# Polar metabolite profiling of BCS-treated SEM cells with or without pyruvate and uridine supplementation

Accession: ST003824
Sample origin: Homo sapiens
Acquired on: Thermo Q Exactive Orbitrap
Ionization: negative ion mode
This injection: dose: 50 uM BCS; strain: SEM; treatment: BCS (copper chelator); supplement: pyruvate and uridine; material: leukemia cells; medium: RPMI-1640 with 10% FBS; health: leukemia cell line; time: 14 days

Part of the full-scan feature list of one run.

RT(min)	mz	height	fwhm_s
3.91	395.171	2.2e6	13
3.93	823.915	1.5e6	23
3.95	122.991	2.7e7	7
3.95	151.981	3.7e6	16
4.00	257.874	2.3e6	15
4.03	135.986	3.1e6	37
4.03	232.986	1.9e6	15
4.05	138.988	2.2e6	7
4.05	258.977	1.9e6	10
4.05	262.984	1.8e6	6
4.07	394.923	5.7e6	9
4.08	122.991	2.7e7	6
4.08	110.991	2.3e7	26
4.08	395.000	2.9e6	21
4.15	107.991	4.6e6	44
4.15	106.996	2.0e6	10
4.17	258.010	4.7e6	16
4.17	122.991	3.0e7	6
4.22	257.992	7.5e6	9
4.22	87.996	2.1e6	6
4.25	257.870	4.7e6	16
4.25	258.095	3.4e6	6
4.27	257.865	1.9e6	11
4.27	110.991	3.0e7	12
4.27	138.988	2.3e6	9
4.27	153.988	1.7e6	10
4.30	151.994	1.6e6	7
4.32	107.991	5.9e6	85
4.35	87.996	2.7e6	7
4.35	174.002	2.0e6	15
4.35	199.991	1.8e6	7
4.37	124.994	7.2e6	126
4.37	106.996	2.6e6	13
4.39	382.965	2.2e6	9
4.39	229.959	5.4e6	117
4.39	262.983	2.3e6	10
4.42	258.977	5.0e6	12
4.42	87.996	2.9e6	4
4.42	111.994	2.5e6	70
4.42	205.974	1.7e6	13
4.42	189.979	1.7e6	7
4.44	394.743	2.1e6	6
4.44	168.984	9.4e6	114
4.44	138.968	2.4e6	44
4.44	139.023	2.1e6	35
4.47	185.969	4.9e6	110
4.49	258.010	6.2e6	28
4.49	152.989	1.8e8	118
4.49	106.996	2.6e6	7
4.49	123.986	2.3e6	45
4.51	394.882	1.7e6	6
4.52	257.995	1.3e7	75
4.52	257.992	9.9e6	12
4.52	277.975	4.9e6	90
4.52	123.994	2.9e6	22
4.53	304.977	5.6e6	102
4.53	394.755	3.9e6	6
4.53	395.035	3.0e6	6
4.56	138.988	3.7e6	15
4.56	212.017	1.6e6	7
4.59	140.982	1.4e7	107
4.59	172.023	7.1e6	104
4.59	258.093	5.5e6	15
4.59	87.996	3.3e6	13
4.61	395.178	3.7e6	10
4.61	201.992	3.3e6	54
4.61	139.985	2.8e6	98
4.61	167.005	1.7e6	15
4.64	122.991	3.7e7	59
4.64	138.002	2.5e6	80
4.66	350.975	7.6e7	108
4.66	201.002	3.0e6	86
4.66	225.997	2.7e6	33
4.66	138.991	2.1e6	9
4.66	154.993	1.6e6	12
4.69	169.992	1.5e8	110
4.69	110.991	3.4e7	42
4.69	153.989	2.2e6	23
4.69	170.991	1.7e6	6
4.69	188.984	1.6e6	15
4.71	94.996	3.2e6	50
4.71	112.987	1.9e6	63
4.74	257.967	1.6e7	99
4.74	257.970	1.3e7	40
4.74	395.941	2.0e6	7
4.75	258.098	2.2e6	23
4.76	227.005	1.5e7	99
4.76	258.000	6.1e6	10
4.76	307.003	1.9e6	7
4.78	259.970	2.5e6	6
4.78	229.016	1.6e6	10
4.81	200.018	1.8e7	104
4.81	352.970	7.2e6	92
4.81	232.993	2.9e6	26
4.81	206.990	2.3e6	31
4.83	261.980	1.9e7	105
4.83	394.896	3.4e6	10
4.83	395.188	1.7e6	7
4.83	196.979	1.6e7	110
4.83	213.992	1.0e7	105
4.83	135.986	4.8e6	66
4.83	275.972	4.0e6	99
4.83	94.996	3.2e6	28
4.85	395.007	6.4e6	10
4.86	87.996	4.0e6	7
4.86	258.087	3.9e6	10
4.86	123.994	3.0e6	57
4.86	301.011	2.3e6	61
4.86	205.974	1.6e6	13
4.88	258.026	1.5e6	19
4.88	87.885	1.4e7	47
4.88	124.987	2.2e6	53
4.88	167.005	1.9e6	12
4.88	212.017	1.9e6	18
4.91	257.870	5.5e6	5
4.91	216.979	5.4e6	105
4.91	228.978	3.4e6	79
4.91	154.996	2.1e6	9
4.91	88.106	2.0e6	13
4.93	232.986	2.6e6	14
4.93	153.989	2.2e6	9
4.95	242.982	1.3e7	101
4.95	257.874	5.5e6	3
4.95	171.015	3.4e6	102
4.95	197.977	2.0e6	10
4.95	352.981	1.6e6	22
4.95	202.987	1.6e6	10
4.98	174.984	8.7e6	79
4.98	217.986	6.7e6	104
4.98	106.996	3.7e6	25
4.98	177.979	3.1e6	82
4.98	134.007	2.1e6	44
4.98	228.997	1.9e6	10
4.98	257.937	1.6e6	23
5.00	162.002	3.7e6	94
5.00	175.010	3.4e6	79
5.00	88.107	2.0e6	15
5.00	173.006	1.7e6	20
5.02	257.866	3.1e6	6
5.03	139.989	2.0e7	107
5.03	233.981	1.5e7	102
5.03	395.173	5.1e6	7
5.03	87.996	4.6e6	10
5.03	262.983	3.0e6	13
5.03	246.985	1.8e6	10
5.05	231.982	1.7e7	107
5.05	215.995	4.7e6	88
5.05	306.967	2.4e6	6
5.05	212.018	1.8e6	9
5.08	258.984	3.0e8	107
5.08	273.976	4.3e7	105
5.08	230.990	2.4e7	107
5.08	260.987	2.3e7	107
5.08	244.973	6.2e6	101
5.08	205.974	1.7e6	9
5.10	395.007	5.2e6	4
5.10	138.986	2.9e8	108
5.10	259.977	1.9e8	108
5.10	123.999	4.1e6	79
5.10	394.750	3.7e6	6
5.10	262.987	2.6e6	83
5.10	188.984	1.8e6	15
5.10	184.023	1.7e6	6
5.12	257.981	2.2e9	107
5.13	259.984	2.4e8	105
5.13	275.979	4.6e7	105
5.13	232.974	1.9e7	105
5.13	205.986	1.5e7	105
5.13	204.979	6.2e6	98
5.13	106.996	2.8e6	9
5.15	110.991	2.7e7	10
5.15	124.987	2.0e6	35
5.17	303.974	3.4e7	108
5.17	257.959	8.6e6	42
5.17	257.945	2.9e6	102
5.17	261.204	2.3e6	105
5.17	257.970	1.3e7	7
5.17	153.992	1.1e7	18
5.17	258.094	5.8e6	15
5.17	203.995	5.8e6	98
5.17	395.179	4.3e6	18
5.17	138.988	3.6e6	41
5.20	229.986	1.9e8	107
5.20	260.992	2.8e7	102
5.20	231.990	1.9e7	104
5.20	199.010	1.2e7	105
5.20	305.970	3.5e6	20
5.20	138.968	2.3e6	13
5.22	257.872	6.3e6	16
5.22	214.987	2.7e6	73
5.22	189.979	1.6e6	9
5.24	258.087	4.6e6	9
5.24	257.864	2.5e6	26
5.25	98.743	4.8e6	79
5.25	120.999	1.7e6	16
5.27	87.885	2.0e7	29
5.27	791.017	2.6e6	19
5.29	258.004	4.7e6	99
5.29	395.187	1.6e6	4
5.30	794.939	1.1e7	60
5.30	87.996	6.2e6	19
5.30	87.883	5.5e6	35
5.30	394.758	5.4e6	16
5.30	88.106	2.2e6	13
5.30	206.990	2.0e6	9
5.30	112.987	1.7e6	22
5.31	258.010	6.8e6	51
5.32	171.988	6.8e6	107
5.32	261.995	4.5e6	77
5.32	94.996	3.0e6	13
5.32	261.974	2.7e6	6
5.32	111.994	2.0e6	7
5.32	154.996	1.7e6	12
5.34	307.022	1.9e6	85
5.34	197.977	1.9e6	18
5.34	205.974	1.9e6	12
5.34	233.976	1.6e6	6
5.36	278.983	1.6e6	23
5.37	153.992	1.1e7	6
5.37	199.982	7.2e6	108
5.37	395.179	4.3e6	4
5.37	234.969	2.4e6	39
5.37	108.003	2.2e6	18
5.37	174.002	2.1e6	23
5.37	153.988	2.0e6	19
5.37	138.968	1.7e6	6
5.39	395.925	1.7e6	75
5.39	110.991	3.0e7	32
5.39	245.981	1.0e7	98
5.39	98.743	4.9e6	12
5.39	226.008	4.0e6	98
5.39	88.106	2.3e6	16
5.39	235.977	2.2e6	7
5.39	151.994	1.8e6	18
5.42	308.981	3.4e7	99
5.42	155.992	8.8e6	101
5.42	201.021	2.1e6	26
5.42	207.982	1.8e6	12
5.44	394.912	1.1e7	26
5.44	395.008	7.0e6	28
5.44	151.981	6.6e6	104
5.44	398.958	5.8e6	63
5.44	395.168	4.5e6	6
5.44	256.973	4.2e6	15
5.44	258.977	3.6e6	9
5.44	212.984	2.6e6	9
5.44	198.002	2.6e6	31
5.44	173.007	1.5e6	10
5.47	396.961	2.0e8	101
5.47	122.991	3.3e7	25
5.47	258.093	5.3e6	12
5.47	106.996	2.9e6	28
5.47	232.986	2.1e6	11
5.47	228.997	1.7e6	4
5.49	395.020	1.0e7	14
5.49	790.942	4.1e8	70
5.49	792.940	9.6e7	70
5.49	394.930	6.9e6	92
5.49	398.967	5.3e6	19
5.49	139.023	3.0e6	18
5.49	88.107	2.5e6	15
5.49	260.969	1.9e6	6
5.51	321.984	4.3e6	35
5.52	155.000	1.2e7	101
5.53	395.914	2.2e6	97
5.54	306.985	3.6e8	102
5.54	397.963	3.2e7	93
5.54	260.980	2.6e7	102
5.54	230.981	7.3e6	7
5.54	257.873	5.1e6	7
5.54	309.984	4.9e6	88
5.54	791.017	2.8e6	18
5.54	259.970	2.3e6	7
5.56	394.965	2.5e9	102
5.56	98.743	5.2e6	15
5.56	277.995	4.2e6	41
5.56	123.986	2.1e6	23
5.56	214.995	1.5e6	9
5.59	153.997	1.7e8	102
5.59	791.945	1.4e8	69
5.59	87.996	6.3e6	9
5.59	795.940	3.2e6	41
5.59	189.979	1.9e6	6
5.59	188.984	1.7e6	10
5.61	395.020	1.0e7	10
5.61	197.987	1.5e8	110
5.61	138.020	2.8e7	104
5.61	394.944	2.1e7	91
5.61	87.885	2.1e7	12
5.61	276.988	1.6e7	86
5.61	308.990	5.3e6	97
5.61	257.868	4.4e6	9
5.61	123.999	4.3e6	19
5.61	214.987	2.0e6	16
5.61	228.997	2.0e6	6
5.61	206.990	1.9e6	9
5.61	202.987	1.9e6	18
5.61	138.968	1.7e6	9
5.63	394.923	9.7e6	9
5.64	394.938	2.0e7	97
5.64	351.978	1.2e7	102
5.64	258.088	5.6e6	18
5.64	395.170	5.2e6	6
5.64	306.967	3.2e6	10
5.64	94.996	2.8e6	15
5.64	153.989	2.1e6	12
5.64	152.984	1.8e6	7
5.64	112.987	1.7e6	10
5.66	198.990	1.3e7	105
5.66	257.992	1.1e7	7
5.66	174.984	9.8e6	19
5.66	154.985	8.7e6	116
5.66	258.000	5.8e6	12
5.66	135.986	5.3e6	26
5.66	111.994	2.0e6	16
5.66	177.979	1.8e6	7
5.66	212.018	1.6e6	6
5.66	184.961	1.6e6	19
5.68	394.882	1.5e6	7
5.69	259.970	2.1e6	9
5.70	395.007	3.7e6	4
5.71	758.970	8.0e6	37
5.71	198.014	6.9e6	9
5.73	228.012	3.0e7	10
5.73	272.002	1.1e7	7
5.73	269.039	4.1e6	10
5.76	89.024	2.1e7	12
5.76	380.986	2.2e6	22
5.78	181.992	1.0e7	22
5.78	138.002	5.6e6	19
5.78	80.965	2.4e6	16
5.78	91.022	2.0e6	21
5.80	367.007	2.1e6	43
5.83	257.981	1.3e9	3
5.83	394.964	1.3e9	3
5.83	306.985	2.3e8	3
5.83	138.986	2.0e8	6
5.83	229.986	1.2e8	3
5.83	152.989	1.1e8	6
5.83	169.992	9.1e7	6
5.83	350.975	4.3e7	3
5.83	275.979	2.6e7	3
5.83	273.976	2.4e7	3
5.83	122.991	2.4e7	6
5.83	303.974	2.0e7	3
5.83	397.963	1.6e7	3
5.83	260.992	1.3e7	3
5.83	200.017	1.0e7	6
5.83	232.973	9.5e6	3
5.83	261.980	9.3e6	3
5.83	196.979	9.0e6	6
5.83	233.981	7.9e6	3
5.83	205.986	7.7e6	6
5.83	276.988	7.3e6	3
5.83	227.005	7.2e6	3
5.83	364.990	7.1e6	53
5.83	199.010	6.9e6	6
5.83	242.982	6.3e6	3
5.83	213.992	5.6e6	6
5.83	174.984	5.4e6	6
5.83	426.937	4.6e6	3
5.83	245.981	4.5e6	3
5.83	168.984	4.3e6	6
5.83	172.023	3.8e6	6
5.83	230.982	3.5e6	6
5.83	273.999	3.1e6	3
5.83	244.973	3.0e6	3
5.83	203.995	2.8e6	6
5.83	216.978	2.5e6	6
5.83	277.975	2.4e6	3
5.83	107.991	2.4e6	6
5.83	204.979	2.4e6	6
5.83	277.995	2.1e6	3
5.83	178.992	2.0e6	6
5.83	148.994	2.0e6	6
5.83	228.978	1.9e6	4
5.83	154.963	1.9e6	6
5.83	94.996	1.8e6	6
5.88	167.005	6.9e6	27
5.88	255.233	2.5e6	140
5.88	112.988	1.6e6	6
5.91	123.015	1.9e6	25
5.93	99.009	3.1e6	7
5.93	94.980	2.2e6	30
5.96	219.175	2.0e6	59
6.00	391.033	4.9e6	28
6.05	347.026	2.8e6	19
6.05	191.020	1.2e7	42
6.05	111.009	4.9e6	15
6.05	112.988	4.7e6	9
6.05	190.036	4.1e6	25
6.05	130.087	3.3e6	19
6.05	137.104	3.0e6	18
6.05	85.029	2.6e6	15
6.05	102.020	2.1e6	22
6.08	257.981	7.2e7	3
6.08	129.019	2.1e7	30
6.08	142.999	6.8e6	25
6.08	229.986	4.7e6	3
6.08	145.014	2.2e6	15
